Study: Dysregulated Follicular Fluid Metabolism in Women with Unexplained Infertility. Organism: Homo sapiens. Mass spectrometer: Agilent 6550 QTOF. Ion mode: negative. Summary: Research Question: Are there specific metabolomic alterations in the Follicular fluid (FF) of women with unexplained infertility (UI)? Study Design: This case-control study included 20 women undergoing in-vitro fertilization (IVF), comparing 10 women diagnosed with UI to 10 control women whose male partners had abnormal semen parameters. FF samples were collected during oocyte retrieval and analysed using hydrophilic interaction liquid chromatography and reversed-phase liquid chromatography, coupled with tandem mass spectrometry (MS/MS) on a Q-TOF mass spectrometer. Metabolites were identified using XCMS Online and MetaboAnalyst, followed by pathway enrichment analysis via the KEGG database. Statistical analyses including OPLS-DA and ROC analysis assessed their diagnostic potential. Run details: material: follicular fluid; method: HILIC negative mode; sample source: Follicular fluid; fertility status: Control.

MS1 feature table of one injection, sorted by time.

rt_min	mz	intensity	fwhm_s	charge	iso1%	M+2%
15.50	147.0040	6.8e2	28	-	-	-
15.50	388.1292	6.0e2	71	-	-	-
15.50	262.9950	5.9e2	35	-	-	-
15.50	353.2695	5.6e2	37	-	-	-
15.50	246.0572	4.4e2	24	-	-	-
15.50	421.0677	3.8e2	17	-	-	-
15.54	347.0928	1.2e3	63	-	-	-
15.54	195.0368	7.0e2	20	-	-	-
15.54	214.9130	6.5e2	50	-	-	-
15.54	312.9901	6.1e2	36	-	-	-
15.54	308.9969	5.7e2	47	-	-	-
15.54	119.0189	5.6e2	35	-	-	-
15.54	512.2936	5.2e2	21	-	-	-
15.54	271.2287	4.9e2	15	-	-	-
15.54	434.1004	4.1e2	45	-	-	-
15.56	299.1477	9.5e2	51	-	-	-
15.56	310.1762	5.0e2	12	-	-	-
15.56	449.0984	4.4e2	81	-	-	-
15.56	295.1386	3.8e2	23	-	-	-
15.56	479.3368	3.6e2	20	-	-	-
15.60	374.0843	1.2e3	167	-	-	-
15.60	369.0062	1.2e3	120	-	-	-
15.60	255.2309	9.5e2	200	-	-	-
15.60	337.1997	6.5e2	13	-	-	-
15.60	467.1479	4.5e2	12	-	-	-
15.68	123.0116	8.8e2	41	-	-	-
15.68	178.9932	7.2e2	10	-	-	-
15.68	208.9851	6.9e2	24	-	-	-
15.68	418.1250	6.0e2	31	-	-	-
15.68	491.3714	5.4e2	124	-	-	-
15.68	199.9526	5.1e2	34	-	-	-
15.68	149.0089	4.8e2	43	-	-	-
15.68	193.8138	4.1e2	21	-	-	-
15.69	217.0261	1.1e3	45	-	-	-
15.69	416.1232	9.2e2	84	-	-	-
15.69	283.2623	8.0e2	199	-	-	-
15.69	345.9975	6.0e2	48	-	-	-
15.69	365.0494	5.8e2	25	-	-	-
15.69	238.0453	5.7e2	56	-	-	-
15.69	244.9934	5.5e2	15	-	-	-
15.69	154.9923	5.4e2	12	-	-	-
15.71	163.0219	1.1e3	46	-	-	-
15.71	251.0339	8.7e2	48	-	-	-
15.71	216.9898	8.4e2	34	-	-	-
15.71	223.0221	7.6e2	31	-	-	-
15.71	483.3670	7.6e2	43	-	-	-
15.71	517.3883	6.2e2	163	-	-	-
15.71	150.8858	4.0e2	12	-	-	-
15.71	418.1197	3.8e2	21	-	-	-
15.73	198.9827	1.2e3	88	-	-	-
15.73	339.1996	7.9e2	138	-	-	-
15.73	188.0029	3.9e2	12	-	-	-
15.74	347.0881	1.0e3	19	-	-	-
15.74	415.2113	9.8e2	54	-	-	-
15.74	467.3694	8.3e2	131	-	-	-
15.74	212.8873	5.4e2	26	-	-	-
15.74	377.0776	4.7e2	16	-	-	-
15.74	275.0483	4.0e2	14	-	-	-
15.76	635.0544	1.1e3	123	-	-	-
15.76	158.9870	9.0e2	41	-	-	-
15.76	327.1817	8.9e2	50	-	-	-
15.76	353.0507	7.7e2	21	-	-	-
15.76	159.0284	6.8e2	13	-	-	-
15.76	123.0088	6.4e2	16	-	-	-
15.76	179.0328	5.8e2	13	-	-	-
15.76	256.9105	5.4e2	21	-	-	-
15.76	306.9932	4.7e2	19	-	-	-
15.76	188.0346	4.2e2	23	-	-	-
15.76	302.9952	4.0e2	21	-	-	-
15.76	375.0910	4.0e2	40	-	-	-
15.76	372.8550	3.8e2	11	-	-	-
15.80	465.0741	1.2e3	24	-	-	-
15.80	294.1809	1.1e3	90	-	-	-
15.80	237.9036	1.0e3	24	-	-	-
15.80	298.9954	6.9e2	40	-	-	-
15.80	312.9864	6.7e2	24	-	-	-
15.80	150.0298	6.5e2	27	-	-	-
15.80	285.0385	6.4e2	59	-	-	-
15.80	421.0632	6.0e2	14	-	-	-
15.80	142.9732	5.7e2	18	-	-	-
15.80	374.8441	5.0e2	23	-	-	-
15.80	381.2316	5.0e2	10	-	-	-
15.80	168.9612	4.3e2	14	-	-	-
15.88	139.0494	5.4e2	112	-	-	-
15.88	268.7981	4.8e2	10	-	-	-
15.88	459.0838	4.8e2	58	-	-	-
15.88	323.1694	4.2e2	31	-	-	-
15.88	357.9932	3.7e2	12	-	-	-
15.91	276.8914	1.1e3	39	-	-	-
15.91	137.8904	1.1e3	181	-	-	-
15.91	142.0143	9.7e2	39	-	-	-
15.91	242.9881	9.4e2	16	-	-	-
15.91	389.0756	8.1e2	44	-	-	-
15.91	134.0178	7.3e2	54	-	-	-
15.91	135.9707	4.9e2	30	-	-	-
15.91	195.9991	4.7e2	16	-	-	-
15.91	271.2263	4.5e2	40	-	-	-
15.91	514.2758	4.3e2	21	-	-	-
15.91	537.4141	4.0e2	88	-	-	-
15.95	128.0343	1.2e3	226	-	-	-
15.95	217.0289	1.0e3	47	-	-	-
15.95	234.9910	7.7e2	19	-	-	-
15.95	277.0000	6.6e2	24	-	-	-
15.95	636.0604	5.0e2	61	-	-	-
15.95	284.9919	4.9e2	15	-	-	-
15.95	383.1404	4.7e2	29	-	-	-
15.99	113.0234	1.2e3	148	-	-	-
15.99	371.0961	1.1e3	47	-	-	-
15.99	109.0285	8.1e2	130	-	-	-
15.99	282.0396	7.9e2	61	-	-	-
15.99	514.2835	7.7e2	17	-	-	-
15.99	260.9950	6.0e2	16	-	-	-
15.99	268.9984	5.4e2	12	-	-	-
15.99	523.2349	4.9e2	35	-	-	-
15.99	402.9982	4.3e2	22	-	-	-
15.99	112.0045	4.3e2	12	-	-	-
15.99	108.0449	3.9e2	45	-	-	-
16.06	154.9934	1.1e3	42	-	-	-
16.06	287.0665	1.0e3	15	-	-	-
16.06	369.0028	1.0e3	17	-	-	-
16.06	283.0021	7.3e2	17	-	-	-
16.06	358.9849	6.7e2	22	-	-	-
16.06	289.9076	5.5e2	42	-	-	-
16.06	152.0354	5.3e2	34	-	-	-
16.06	122.0252	5.3e2	22	-	-	-
16.06	318.0345	4.9e2	15	-	-	-
16.06	316.0317	4.8e2	48	-	-	-
16.06	141.0185	4.7e2	65	-	-	-
16.08	228.9920	1.2e3	29	-	-	-
16.08	347.0913	1.2e3	36	-	-	-
16.08	385.2030	9.2e2	43	-	-	-
16.08	233.0647	8.5e2	62	-	-	-
16.08	495.1792	6.8e2	27	-	-	-
16.08	124.0050	6.1e2	37	-	-	-
16.08	238.9929	5.4e2	53	-	-	-
16.12	266.1495	8.2e2	71	-	-	-
16.12	272.9351	6.3e2	71	-	-	-
16.12	153.9984	6.3e2	14	-	-	-
16.12	357.0802	5.2e2	32	-	-	-
16.12	132.0293	4.8e2	22	-	-	-
16.16	337.2041	7.7e2	77	-	-	-
16.16	497.0351	7.1e2	26	-	-	-
16.16	293.0273	6.2e2	35	-	-	-
16.16	289.0685	6.0e2	19	-	-	-
16.16	302.9870	5.7e2	37	-	-	-
16.16	188.0023	5.2e2	22	-	-	-
16.24	167.8349	1.1e3	113	-	-	-
16.24	197.0421	1.1e3	34	-	-	-
16.24	346.0894	9.3e2	116	-	-	-
16.24	142.9920	8.2e2	59	-	-	-
16.24	261.0541	8.0e2	37	-	-	-
16.24	159.0284	7.2e2	19	-	-	-
16.24	200.9974	6.6e2	43	-	-	-
16.24	503.0750	5.5e2	18	-	-	-
16.24	381.2299	5.1e2	38	-	-	-
16.24	445.0068	4.9e2	13	-	-	-
16.24	363.0110	4.6e2	23	-	-	-
16.27	145.0125	1.2e3	69	-	-	-
16.27	192.9917	1.2e3	31	-	-	-
16.27	391.2829	1.1e3	141	-	-	-
16.27	170.9873	1.1e3	117	-	-	-
16.27	153.0187	9.8e2	53	-	-	-
16.27	399.2149	7.4e2	34	-	-	-
16.27	353.0231	7.2e2	25	-	-	-
16.27	288.0666	6.6e2	50	-	-	-
16.27	365.0478	6.4e2	34	-	-	-
16.27	126.0216	5.9e2	107	-	-	-
16.27	190.0321	5.7e2	36	-	-	-
16.27	160.9974	5.1e2	20	-	-	-
16.27	275.0518	4.8e2	21	-	-	-
16.27	272.8866	4.4e2	51	-	-	-
16.27	400.9993	4.4e2	33	-	-	-
16.27	270.9384	4.1e2	29	-	-	-
16.29	208.9837	1.1e3	58	-	-	-
16.29	178.9949	1.0e3	39	-	-	-
16.29	323.0097	9.9e2	15	-	-	-
16.29	147.0062	9.2e2	50	-	-	-
16.29	274.8784	9.1e2	60	-	-	-
16.29	110.9746	9.1e2	44	-	-	-
16.29	354.8451	8.4e2	16	-	-	-
16.29	220.9870	8.3e2	38	-	-	-
16.29	342.0012	7.7e2	22	-	-	-
16.29	296.0767	6.6e2	65	-	-	-
16.29	112.0393	6.1e2	24	-	-	-
16.29	264.9904	5.8e2	32	-	-	-
16.29	108.0203	5.7e2	67	-	-	-
16.29	122.9742	5.5e2	21	-	-	-
16.29	353.2652	3.9e2	55	-	-	-
16.29	278.9315	3.7e2	23	-	-	-
16.33	195.0344	1.1e3	46	-	-	-
16.33	242.9863	1.1e3	34	-	-	-
16.33	495.2941	1.0e3	35	-	-	-
16.33	142.0132	9.7e2	57	-	-	-
16.33	123.0132	8.9e2	47	-	-	-
16.33	118.9793	8.3e2	53	-	-	-
16.33	391.0918	8.0e2	126	-	-	-
16.33	277.0097	6.8e2	22	-	-	-
16.33	127.0386	5.8e2	81	-	-	-
16.33	153.0561	5.5e2	12	-	-	-
16.33	319.0341	4.1e2	16	-	-	-
